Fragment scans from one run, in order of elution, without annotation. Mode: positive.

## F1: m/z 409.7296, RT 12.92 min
195.081 [70]
201.165 [104]
207.141 [58]
209.099 [149]
211.073 [96]
223.144 [101]
227.157 [81]
247.111 [80]
249.136 [171]
250.127 [64]
251.143 [72]
265.153 [173]
266.107 [87]
267.148 [588]
268.107 [103]
269.141 [60]
281.172 [58]
283.100 [216]
284.131 [999]
285.155 [835]
286.173 [136]
307.167 [110]
321.187 [93]
339.198 [70]
351.239 [80]
365.259 [221]
391.216 [401]
392.208 [143]

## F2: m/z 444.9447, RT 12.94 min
133.178 [83]
215.105 [78]
229.115 [79]
273.155 [116]
283.156 [109]
285.175 [299]
299.176 [109]
303.246 [177]
311.255 [101]
315.172 [141]
317.212 [73]
325.224 [100]
353.267 [125]
361.356 [98]
365.197 [75]
385.290 [88]
391.256 [179]
397.267 [214]
399.333 [85]
407.293 [324]
408.167 [106]
409.293 [506]
410.226 [109]
425.266 [912]
426.317 [250]
427.287 [999]
428.344 [95]
443.356 [87]

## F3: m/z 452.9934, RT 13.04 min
172.207 [53]
184.212 [59]
281.141 [28]
295.131 [113]
309.154 [244]
310.308 [61]
311.111 [44]
312.370 [999]
313.364 [204]
325.126 [189]
410.182 [61]
411.177 [302]
413.189 [244]
431.051 [29]
431.455 [47]
431.741 [36]
432.016 [67]
432.294 [73]
433.025 [49]
433.222 [57]
433.532 [25]
434.056 [51]
434.255 [51]
434.821 [49]
435.288 [27]
436.042 [24]
450.076 [31]
451.083 [28]

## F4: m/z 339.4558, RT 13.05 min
111.118 [27]
141.102 [27]
149.160 [27]
153.122 [26]
157.108 [38]
163.162 [70]
167.162 [43]
181.211 [54]
185.155 [53]
191.175 [46]
195.179 [37]
199.105 [72]
205.209 [38]
209.152 [50]
213.195 [100]
219.232 [43]
223.173 [57]
227.186 [58]
237.199 [42]
241.189 [82]
251.300 [38]
255.209 [97]
269.212 [58]
283.193 [37]
303.313 [387]
304.349 [42]
321.268 [999]
322.295 [121]

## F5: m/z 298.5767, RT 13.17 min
131.018 [67]
135.052 [127]
137.021 [95]
139.017 [319]
169.022 [999]
177.052 [145]
186.053 [402]
191.897 [412]
198.240 [119]
201.116 [875]
208.960 [339]
211.959 [117]
228.115 [177]
256.323 [315]
268.255 [807]
270.271 [283]
279.230 [722]
280.002 [86]
280.338 [117]
281.116 [563]
283.177 [101]
296.834 [315]

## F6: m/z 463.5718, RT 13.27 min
171.097 [27]
215.023 [20]
265.053 [29]
283.124 [28]
291.265 [27]
321.201 [20]
331.074 [19]
333.195 [27]
337.188 [39]
355.167 [999]
356.130 [169]
357.355 [33]
399.062 [25]
399.210 [20]
404.431 [21]
409.849 [28]
419.297 [39]
421.200 [25]
430.228 [40]
436.268 [28]
442.057 [20]
444.462 [35]
445.264 [209]
445.719 [26]
446.348 [90]
447.103 [26]
447.322 [32]
461.478 [22]

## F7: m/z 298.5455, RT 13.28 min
113.145 [231]
137.085 [268]
142.116 [320]
149.109 [446]
155.147 [235]
156.981 [216]
159.040 [359]
161.022 [302]
170.998 [201]
173.039 [999]
182.113 [144]
189.116 [144]
197.085 [182]
201.084 [613]
211.116 [233]
216.022 [550]
241.147 [572]
247.116 [155]
251.209 [207]
256.272 [136]
268.209 [500]
281.053 [599]
281.351 [168]
284.119 [590]
285.053 [280]
290.147 [636]
296.084 [143]

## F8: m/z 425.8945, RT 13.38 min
161.080 [63]
217.126 [63]
239.172 [73]
253.135 [91]
255.150 [289]
256.171 [80]
257.166 [65]
267.151 [86]
273.156 [69]
281.141 [105]
283.140 [618]
285.194 [199]
295.219 [69]
299.137 [149]
301.145 [247]
323.122 [87]
337.212 [105]
356.178 [65]
379.243 [368]
380.354 [102]
381.288 [274]
382.237 [64]
383.316 [85]
397.248 [203]
398.330 [124]
407.266 [999]
408.254 [245]
409.287 [400]

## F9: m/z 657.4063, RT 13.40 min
313.119 [210]
319.172 [281]
375.147 [999]
393.307 [378]
459.335 [223]
471.217 [235]
477.298 [348]
487.249 [248]
573.022 [194]
573.388 [187]
575.300 [252]
579.273 [598]
595.385 [181]
597.330 [237]
609.258 [191]
612.337 [255]
613.431 [197]
614.259 [188]
619.211 [211]
620.316 [208]
621.242 [243]
623.353 [216]
637.326 [800]
638.100 [259]
638.325 [449]
639.380 [770]
640.345 [678]
641.210 [320]

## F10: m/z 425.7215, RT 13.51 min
175.057 [135]
197.098 [183]
237.053 [146]
245.081 [105]
247.142 [111]
251.125 [131]
255.127 [179]
257.143 [146]
263.119 [157]
265.140 [121]
267.127 [181]
283.122 [287]
295.151 [137]
301.141 [122]
307.196 [116]
321.146 [155]
340.194 [122]
365.245 [266]
367.190 [109]
379.376 [154]
381.233 [228]
383.240 [160]
391.216 [161]
406.256 [295]
406.932 [149]
407.262 [966]
408.350 [999]
409.272 [573]

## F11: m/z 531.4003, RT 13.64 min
173.047 [11]
174.143 [25]
175.092 [14]
177.116 [25]
181.069 [11]
205.138 [37]
209.054 [33]
233.088 [195]
234.058 [44]
234.930 [12]
251.090 [999]
252.091 [144]
299.084 [11]
317.175 [14]
411.351 [22]
495.239 [11]
512.385 [11]
513.318 [175]
514.187 [41]
515.240 [29]
529.518 [17]

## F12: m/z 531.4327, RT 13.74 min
163.089 [13]
173.094 [15]
175.052 [12]
177.131 [23]
189.049 [11]
201.093 [17]
205.077 [18]
209.200 [11]
219.096 [28]
233.059 [202]
234.076 [19]
251.080 [999]
252.094 [177]
484.585 [10]
495.261 [11]
513.260 [189]
514.292 [111]
529.414 [76]

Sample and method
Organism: Fungi
Acquired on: amaZon X
Study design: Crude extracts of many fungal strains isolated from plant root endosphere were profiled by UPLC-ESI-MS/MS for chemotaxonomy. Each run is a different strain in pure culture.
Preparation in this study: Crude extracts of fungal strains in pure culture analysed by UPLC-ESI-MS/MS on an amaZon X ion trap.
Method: UPLC-ESI-MS/MS, amaZon X
Setting: root endosphere isolate
Material: crude extract of pure fungal culture
Data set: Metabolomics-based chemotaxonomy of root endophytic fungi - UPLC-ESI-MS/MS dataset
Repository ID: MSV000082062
